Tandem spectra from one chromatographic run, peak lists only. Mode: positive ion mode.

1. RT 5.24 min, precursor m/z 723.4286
411.2519 100
412.2530 34
721.4374 16
721.3328 3

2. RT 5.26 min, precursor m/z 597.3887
597.3950 100
579.3788 53
580.3845 43
436.2849 41
438.3089 40
456.3116 34
454.2911 32
545.3599 21
561.3455 19
457.3150 19
563.3882 18
510.3354 17
169.1002 16
275.3196 15
497.9727 15
519.2845 14
474.3165 14
221.1438 13

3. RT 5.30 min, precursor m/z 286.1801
286.1791 100
198.0903 11
159.0635 8
162.0543 7
199.0973 7
172.0770 6
183.0646 5
158.0626 5
284.2955 5
184.0762 4
240.2349 4
218.0976 4
195.1368 3
182.1024 3
244.1289 3
163.9017 3
185.0810 3
118.0674 3

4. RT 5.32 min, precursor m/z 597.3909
597.3922 100
579.3828 33
456.3121 26
581.3851 24
595.2599 17
580.3885 14
307.2381 11
454.3047 10
594.3569 10
351.2373 10
124.0749 9
133.0905 9
535.2498 9
95.0863 9
393.3051 8
199.1453 8
474.3195 8
582.3225 8

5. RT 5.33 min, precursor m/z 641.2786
641.2809 100
639.3011 70
579.2805 21
581.2687 19
200.1519 18
199.1504 17
521.2333 17
131.0855 15
519.2611 15
459.2350 11
522.2335 10
582.2604 10
129.0721 9
580.2808 8
401.2021 7
143.0901 7
399.2173 7
638.2889 7

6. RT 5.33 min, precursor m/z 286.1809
286.1808 100
184.0766 13
198.0914 9
162.0530 7
160.0723 6
174.0571 5
176.0688 4
240.2330 4
268.1663 3
78.0927 3
158.0607 3
159.1097 3
95.9904 3
156.0840 3
199.0971 3
155.0859 2
209.1392 2
105.0681 2

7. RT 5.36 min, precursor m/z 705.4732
357.2786 100
358.2811 27
185.1528 8
375.2845 7
175.1484 6
161.1339 6
215.1810 6
193.1191 4
181.1183 4
330.2072 4
359.2836 4
703.4186 4
257.2268 4
275.2026 4
702.3190 4
390.2864 3
357.2166 3
195.1385 3

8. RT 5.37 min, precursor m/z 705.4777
357.2783 100
185.1522 33
358.2808 26
375.2872 12
703.4221 12
195.1407 10
415.2808 10
175.1472 9
177.1288 9
339.2608 8
135.1173 8
359.2840 8
133.0841 8
147.1157 8
275.2010 7
617.3836 6
702.4733 6
306.1096 6

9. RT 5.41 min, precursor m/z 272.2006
272.2019 100
159.0673 15
172.0756 7
254.2472 6
270.1876 3
184.0764 3
255.2534 2
270.2142 1
169.0857 1
160.0757 1
173.0822 1
185.0863 1
147.1148 1
130.0626 1
204.1902 1
103.0509 1
214.1226 1
132.0833 1

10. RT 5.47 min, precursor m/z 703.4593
355.2631 100
373.2744 89
374.2767 44
337.2528 33
356.2685 26
645.3136 11
159.1178 9
338.2541 9
225.1660 9
357.2635 7
319.2304 7
169.1017 7
269.2125 6
219.1382 5
375.2756 5
201.1663 5
217.1599 5
405.2254 5

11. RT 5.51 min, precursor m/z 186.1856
186.1862 100
171.1235 11
167.1151 10
181.9380 9
119.9746 8
119.0622 7
116.0730 6
172.0925 5

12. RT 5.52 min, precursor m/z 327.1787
327.1789 100
325.1620 15
81.0682 13
185.0279 11
95.0490 9
195.1733 9
117.0670 8
123.1176 8
149.1358 8
307.2063 7
110.0666 7
111.0286 7
170.0952 7
89.0585 7
120.0641 7
209.1546 6
282.2648 6
325.2679 6

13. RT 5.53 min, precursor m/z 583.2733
583.2770 100
581.2969 88
521.2717 26
463.2305 21
461.2478 20
523.2534 19
546.3615 14
171.1363 13
401.2281 10
159.1155 9
202.1644 9
522.2833 9
87.0429 8
402.2328 8
145.1035 7
403.1939 7
462.2567 7
201.1680 6

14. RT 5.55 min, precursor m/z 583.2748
581.2938 100
583.2751 78
521.2670 19
461.2504 14
523.2512 13
581.2281 12
463.2390 12
201.1613 11
401.2271 11
546.3635 10
462.2508 10
524.2526 10
403.2010 7
439.2783 7
522.2582 6
194.1198 6
145.1048 6
171.1402 6

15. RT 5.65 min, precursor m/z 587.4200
199.1694 100
569.3912 21
587.4197 18
200.1728 12
570.3926 7
133.0858 6
89.0593 4

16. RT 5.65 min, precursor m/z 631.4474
199.1695 100
631.4457 17
200.1729 12
613.4159 11
133.0863 6
89.0592 6
614.4214 4

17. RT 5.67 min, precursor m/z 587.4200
199.1691 100
569.3907 16
587.4191 14
200.1729 11
570.3931 5
89.0593 5
133.0853 4

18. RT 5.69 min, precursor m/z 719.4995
199.1692 100
719.4980 27
200.1730 12
89.0593 10
701.4669 9
133.0851 8
177.1111 3
702.4614 3

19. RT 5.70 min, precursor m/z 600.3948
199.1694 100
600.3973 57
200.1712 16
583.3690 11
103.0377 9
517.3787 9
133.0842 8
518.3746 8
597.3294 5
547.3397 5
89.0603 5
519.3948 4
598.3464 4
243.1886 4
325.2628 4
147.0651 3
201.1797 3

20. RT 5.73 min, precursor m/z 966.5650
869.5808 100
870.5864 40
865.6307 11
891.6270 8
871.5866 8
949.5582 6
89.0612 6
866.6177 5
867.6188 5
870.4884 4
313.2740 4
864.6353 4
386.3508 3
950.5447 3

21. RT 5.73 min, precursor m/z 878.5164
781.5290 100
782.5327 43
783.5300 12
133.0863 6
777.5865 6
337.2177 5
457.2583 4
817.3912 4
782.4711 4
339.1538 4
229.2107 3
221.1364 3
778.5924 3
371.1760 3

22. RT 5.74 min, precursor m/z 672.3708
669.3162 100
339.2895 95
672.3776 83
199.1672 79
162.0759 53
622.3900 49
177.1123 42
670.3061 41
299.1990 32
609.2948 25
623.4036 23
89.0594 22
622.9066 22
221.1425 20
340.2885 19
549.2749 17
143.0837 15
147.1152 14

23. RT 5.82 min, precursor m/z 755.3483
755.3497 100
753.3688 82
751.3875 56
752.3965 43
133.0851 23
695.3199 20
634.3381 15
253.1947 14
696.3204 13
633.3336 11
117.0690 9
632.4377 9
183.1147 9
453.2580 9
663.4050 8
226.1584 8
331.1707 8
663.4371 8

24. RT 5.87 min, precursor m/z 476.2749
165.0902 100
476.2784 87
433.2345 37
133.0847 35
434.2363 30
472.1806 23
89.0585 23
339.2902 20
137.0943 18
473.3523 16
395.2260 14
425.2816 14
125.0959 13
473.2744 12
175.1471 11
109.1042 11
424.7783 11
195.0079 10

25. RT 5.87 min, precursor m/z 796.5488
796.5474 100
715.5240 19
454.2917 17
695.4883 10
133.0846 8
793.5801 7
675.4550 7
794.0980 7
455.3010 6
313.2683 6
793.4083 6
253.1983 6
89.0616 5
794.4899 5
391.2100 5
716.5243 5
476.2875 5
717.5356 5

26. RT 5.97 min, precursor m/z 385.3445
385.3431 100
84.0796 42
147.1130 11
322.3108 10
129.1000 7
130.0869 6
271.2519 4
253.1925 3
95.0797 3
144.0620 3
366.3272 3
175.1516 3
254.0947 3
383.3485 3
360.2251 3
267.7394 3
365.3096 3
237.2224 3

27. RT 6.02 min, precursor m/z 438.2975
438.2935 100
379.2114 51
266.2796 32
319.1879 26
284.2877 19
377.2347 19
420.2873 18
177.1682 17
377.2067 16
305.2179 16
381.2636 12
296.1910 12
149.1008 12
262.2273 11
149.1349 11
320.1323 11
97.1036 10
261.2244 10

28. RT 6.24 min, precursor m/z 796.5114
796.5112 100
793.4779 6
793.9769 4
227.1992 3
595.3292 3
794.4743 3
792.5578 2
133.0854 2
228.2038 2

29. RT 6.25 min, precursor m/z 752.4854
752.4865 100
551.3035 3
749.4503 3
749.9545 3
227.2000 2
133.0849 2
89.0594 2
228.2056 2

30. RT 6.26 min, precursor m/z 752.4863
752.4861 100
551.3034 3
227.2014 2
133.0861 1
228.2047 1

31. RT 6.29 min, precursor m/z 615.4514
227.2007 100
615.4514 19
597.4208 18
228.2041 16
598.4244 6
133.0858 6
89.0591 5

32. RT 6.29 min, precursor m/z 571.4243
227.2007 100
553.3954 17
228.2041 16
571.4244 11
554.3987 5
133.0855 5
89.0597 4

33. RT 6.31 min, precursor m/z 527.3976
227.2006 100
509.3688 15
228.2043 15
510.3723 5
527.3983 5
133.0862 3
89.0598 3

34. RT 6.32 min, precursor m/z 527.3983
227.2005 100
509.3691 17
228.2040 16
527.3985 6
510.3724 5
133.0851 4

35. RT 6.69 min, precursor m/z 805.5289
805.5298 100
133.0844 6
802.5568 5
801.5730 4
749.4149 4
119.0869 3
801.4814 3
751.3831 3
802.5095 3
175.1447 3
803.5032 3
187.1486 3
309.2555 3
729.4012 3
253.2078 3
326.2729 2
121.0675 2
804.0118 2

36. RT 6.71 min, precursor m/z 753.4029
753.4045 100
750.4732 61
749.4630 40
751.4695 31
751.4271 27
693.3843 26
633.3605 22
453.3025 11
513.3187 11
573.3453 10
325.2699 8
694.3940 8
307.2681 7
311.2707 5
133.0847 4
451.3240 4
691.4056 4
245.2282 4

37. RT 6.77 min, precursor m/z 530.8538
255.2315 100
529.2997 50
256.2335 20
133.0834 16
225.1855 10
522.3400 9
457.2777 8
522.8519 8
276.1545 7
89.0570 7
253.2139 7
177.1112 7
211.2023 7
530.8527 6
197.1925 6
121.1007 5
109.0991 4
221.1408 4

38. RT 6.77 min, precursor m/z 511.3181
511.3177 100
255.2312 56
227.2012 40
256.2365 17
133.0873 11
89.0583 7
228.2047 6
500.3245 6
509.3397 5
177.1138 4
508.8383 4
211.2039 4
221.1398 4
117.0913 4
508.2899 3
257.2406 2
109.0966 2
85.1017 2

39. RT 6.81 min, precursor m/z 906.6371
255.2323 100
906.6406 54
256.2351 19
133.0850 12
89.0591 7
177.1120 5

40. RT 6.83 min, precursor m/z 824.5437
824.5446 100
256.2363 3
255.2319 3
595.3340 2
820.5892 1

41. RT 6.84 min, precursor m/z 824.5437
824.5436 100
255.2318 3
820.5921 3
256.2351 2
595.3303 2

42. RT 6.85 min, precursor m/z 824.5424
824.5430 100
255.2309 3
820.5883 3
256.2343 2
595.3285 2
257.2369 1

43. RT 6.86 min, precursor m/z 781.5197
779.5135 100
781.5190 11

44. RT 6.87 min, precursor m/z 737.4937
735.4878 100
737.4943 10

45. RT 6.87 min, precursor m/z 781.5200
779.5138 100
781.5197 10

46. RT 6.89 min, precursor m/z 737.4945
735.4875 100
737.4941 10

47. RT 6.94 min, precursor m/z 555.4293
255.2317 100
256.2347 17
537.3991 17
555.4282 8
538.4036 5

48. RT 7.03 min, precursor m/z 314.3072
314.3083 100
255.2307 45
296.2931 12
109.0999 11
297.2764 10
85.1016 8
81.0748 6
256.0592 5
247.2281 5
99.0806 5
256.9671 4
95.0833 4
312.3665 4
81.0509 4
125.1275 4
151.1490 4
282.9669 4
89.0581 3

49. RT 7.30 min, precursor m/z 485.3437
485.3461 100
483.3795 11
89.0594 9
369.3100 8
261.2603 6
482.2934 5
183.0789 5
211.1144 5
407.2929 5
425.3394 5
163.1507 5
424.3308 5
146.0873 4
307.2592 4
153.0538 4
87.0387 4
121.1023 4
174.0643 4

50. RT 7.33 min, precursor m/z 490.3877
490.3907 100
283.2633 40
171.1359 14
206.0790 12
134.0604 11
284.2695 11
89.0592 9
133.0843 9
188.1048 7
177.1110 6
400.3548 5
199.1684 5
178.0882 5
209.1259 4
221.1476 3
481.2625 3
341.2390 3
151.1519 3

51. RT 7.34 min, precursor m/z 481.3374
283.2635 100
133.0840 22
284.2661 21
89.0586 15
177.1123 15
479.3314 11
221.1382 8
134.0881 4
87.0426 3

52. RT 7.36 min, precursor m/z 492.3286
283.2631 100
490.3895 38
284.2671 21
239.2370 9
133.0852 8
89.0585 8
188.1030 5
177.1124 5
85.1006 3

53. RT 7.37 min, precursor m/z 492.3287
283.2632 100
284.2687 20
490.3922 19
89.0593 13
95.0830 8
188.0992 4
81.0695 4
166.0876 4
137.1303 3

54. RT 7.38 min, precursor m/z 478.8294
283.2628 100
89.0591 18
133.0864 13
284.2665 10
177.1125 8
239.2339 5
95.0851 3

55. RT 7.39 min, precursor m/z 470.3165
283.2630 100
284.2670 25
89.0601 14
239.2356 10
133.0850 9
470.3233 7
177.1142 6
285.2674 5
109.1019 5
125.1310 5
210.1167 5
351.1935 4
377.2159 4
144.0755 4
85.0985 4
171.1386 3
411.3085 3
90.0629 3

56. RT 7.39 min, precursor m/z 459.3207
283.2635 100
133.0848 25
89.0590 22
284.2653 19
177.1107 16
221.1397 7
239.2399 5
87.0423 4
90.0618 3
131.0699 3
155.1006 3
124.0830 3

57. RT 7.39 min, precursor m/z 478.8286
283.2625 100
284.2662 26
133.0848 11
239.2380 11
255.2297 10
89.0582 9
177.1133 7
85.1015 6
265.1633 5
221.1387 5
123.1185 4
98.9885 4
351.1996 3
87.0413 3
283.2131 3
331.1719 3

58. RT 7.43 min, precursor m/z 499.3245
499.3241 100
283.2679 13
381.2996 7
261.2552 6
321.2774 6
135.1199 6
341.8849 5
307.2612 5
149.1303 5
128.9720 5
133.0889 4
140.1031 4
317.2893 4
441.3165 4
497.3452 4
103.0729 3
299.2750 3
439.7522 3

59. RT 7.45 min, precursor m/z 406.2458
168.0138 100
358.2460 59
122.0078 36
150.9872 28
359.2487 15
120.0099 12
406.2516 12
239.2356 9
170.0117 8
85.0987 8
176.1186 7
122.0336 7
280.2735 6
123.0080 6
127.1108 6
152.9846 6
170.1220 6
99.1149 5

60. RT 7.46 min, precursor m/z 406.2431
358.2418 100
168.0123 77
150.9884 42
169.0194 15
120.0099 12
406.2375 12
359.2437 12
131.1434 11
111.1119 9
221.1408 9
255.2308 9
170.0133 8
283.2509 8
239.2370 8
149.0432 7
123.1189 7
127.0408 7
239.2084 6

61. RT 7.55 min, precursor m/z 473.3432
283.2649 100
471.3182 31
284.2702 19
470.3134 16
309.2759 13
147.1154 12
398.2173 10
117.1507 9
382.7654 9
297.2788 8
131.0735 8
151.1433 8
155.1019 7
165.0538 7
374.3814 7
204.0235 7
249.0692 7
118.0920 6

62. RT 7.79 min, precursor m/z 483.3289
481.3515 100
483.3311 68
481.4281 7
135.1007 5
197.1843 4
473.2761 4
177.1095 4
245.0468 4
344.1274 4
329.2906 4
351.1911 4
133.0849 4
481.2519 4
481.1831 3
181.0292 3
85.0277 3
228.1054 3
243.2101 3

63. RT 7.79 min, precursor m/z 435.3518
98.9832 100
283.2620 20
414.3558 15
417.3350 12
377.2721 11
415.3506 10
125.0583 9
303.0525 9
433.3833 9
123.0425 7
150.0668 7
177.1133 7
261.9057 7
167.0680 7
97.1037 6
297.2786 6
117.0043 6
99.9911 6

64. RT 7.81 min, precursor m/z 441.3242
439.3197 100
425.3405 94
177.0948 61
439.5054 57
261.2533 52
81.0687 46
398.3439 43
296.1812 42
317.2612 42
324.3105 39
136.1212 37
203.1397 37
439.3651 36
147.1180 34
321.2769 34
365.3416 34
210.1429 31
217.1920 31

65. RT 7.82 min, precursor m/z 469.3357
187.0345 100
121.1024 39
467.3539 38
467.5392 31
205.0991 30
448.0965 23
85.0265 21
87.0441 20
188.0415 19
306.2872 19
84.0762 18
109.0979 18
466.5368 18
146.0578 17
291.1934 17
81.0719 16
271.2326 15
305.2852 15

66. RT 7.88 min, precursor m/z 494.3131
311.2947 100
312.2977 41
133.0846 30
89.0601 23
297.2773 21
494.3161 19
177.1125 15
171.1364 13
313.3041 10
298.2892 7
134.0865 5
283.2644 5
429.3332 5
228.2021 5
98.9820 4
83.0865 4
102.0666 4
249.2690 4

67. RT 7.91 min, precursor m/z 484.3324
311.2930 100
312.3012 18
267.2690 13
351.2075 5
166.0900 5
89.0572 5
481.3488 5
321.7374 5
481.2622 5
482.3963 4
249.2132 4
188.0957 4
451.3424 4
133.0854 3
313.2922 3
404.3376 3
312.2364 3

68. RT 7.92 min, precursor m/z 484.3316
311.2954 100
312.2971 18
89.0594 7
267.2658 4
133.0850 4

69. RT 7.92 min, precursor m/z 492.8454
311.2926 100
89.0591 21
312.2962 17
133.0847 14
177.1108 12
95.0840 4
490.3829 3
164.1048 3
109.1011 3
299.2198 3

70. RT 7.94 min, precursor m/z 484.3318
311.2939 100
312.2999 30
133.0839 15
97.1042 6
89.0577 6
81.0693 5
166.0897 4
95.0863 4
313.3075 4
421.2391 4
188.1048 4
267.2703 4
210.1154 4
99.1166 4
85.0985 3
83.0825 3

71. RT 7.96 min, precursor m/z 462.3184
311.2956 100
312.3003 28
210.1192 15
267.2777 13
283.2661 12
89.0594 11
459.2872 6
144.0827 5
165.0902 5
313.3190 5
109.1039 5
268.2687 4
125.1340 4
177.1080 4
415.3504 4
460.2917 4
357.3290 4
169.1932 4

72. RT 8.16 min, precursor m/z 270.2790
270.2811 100
251.1464 9
226.2453 7
83.0852 6
187.0967 5

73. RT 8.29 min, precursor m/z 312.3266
312.3270 100
145.1024 2
266.2785 2
310.3099 2
268.2945 2
143.0914 2
93.0723 2
294.2726 2
294.1279 2
294.3166 2
310.1360 2
196.0945 1
270.2779 1

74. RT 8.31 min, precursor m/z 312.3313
268.3006 100
148.1202 72
140.1111 67
153.1243 67
83.0845 63
121.1017 56
310.2053 56
91.0538 54
243.2116 51
147.1166 49
244.8678 49
310.3092 49
295.2922 47
83.0458 42

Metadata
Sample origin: Homo sapiens
Mass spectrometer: maXis impact HD
This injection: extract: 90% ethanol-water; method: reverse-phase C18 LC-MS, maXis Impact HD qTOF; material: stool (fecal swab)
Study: American Gut Phase 1 - Metabolomics
Tags: human, stool, fecal, metabolome
